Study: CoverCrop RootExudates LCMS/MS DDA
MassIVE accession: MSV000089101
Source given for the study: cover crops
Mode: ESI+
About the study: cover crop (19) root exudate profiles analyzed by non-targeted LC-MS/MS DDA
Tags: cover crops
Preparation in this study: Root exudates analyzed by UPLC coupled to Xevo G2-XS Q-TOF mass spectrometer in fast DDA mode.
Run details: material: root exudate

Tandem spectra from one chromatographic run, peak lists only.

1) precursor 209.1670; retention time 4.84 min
83.085=4 100.075=11 100.084=4 111.043=4 127.123=100

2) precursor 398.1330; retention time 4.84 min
227.059=5 229.049=3 242.079=13 252.067=9 270.077=100 271.077=8 288.082=6 288.095=6
298.073=37 299.075=4 316.081=56 317.081=4 317.094=7

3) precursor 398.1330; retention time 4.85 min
177.056=9 242.083=11 252.068=9 270.078=100 271.073=6 271.089=6 280.055=4 288.090=15
298.060=5 298.077=24 298.090=4 299.076=4 316.082=56 317.091=7

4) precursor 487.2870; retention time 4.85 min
89.059=63 89.067=45 99.079=16 133.083=100 133.092=57 134.088=15 191.124=16 195.128=14
239.148=19 313.164=42 317.304=17 326.052=23 395.707=24 479.171=17

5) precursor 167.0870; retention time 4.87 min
77.039=34 79.057=23 80.049=56 82.051=49 82.066=59 83.061=26 83.068=17 84.962=100
91.054=37 94.070=25 95.062=24 95.071=34 105.071=37 139.126=26

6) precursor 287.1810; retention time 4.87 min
106.032=4 108.049=3 123.056=21 123.062=8 205.134=100 206.136=10 206.148=5

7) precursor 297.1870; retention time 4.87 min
83.090=11 88.040=22 98.024=47 100.113=22 155.115=22 170.118=100 180.102=49 180.109=19
180.138=84 198.142=11 198.150=44 215.142=14 237.194=12 237.205=12

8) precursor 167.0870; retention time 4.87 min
67.043=13 77.040=37 77.043=13 79.055=16 80.048=20 82.055=40 82.067=69 84.960=100
91.057=33 94.066=54 95.067=16 95.078=19 95.089=14 96.072=23

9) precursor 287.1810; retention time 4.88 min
108.042=4 123.052=11 123.061=13 205.135=100 206.137=7

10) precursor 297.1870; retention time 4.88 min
88.042=20 98.021=21 98.027=27 155.114=17 170.118=100 180.103=52 180.136=53 180.148=20
181.108=12 198.149=25 198.159=10 215.141=12 237.191=10 237.201=10

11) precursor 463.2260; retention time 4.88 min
128.080=64 149.068=76 180.098=72 206.123=56 254.100=94 254.114=100 275.118=59 293.156=76
301.117=77 306.157=58 349.200=85 408.160=92 450.449=78 460.111=59

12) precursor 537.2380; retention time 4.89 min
226.158=59 231.151=52 235.127=62 281.155=57 285.016=74 302.044=67 323.123=67 376.164=59
411.162=64 416.287=66 439.069=57 471.112=81 479.252=100 494.329=60
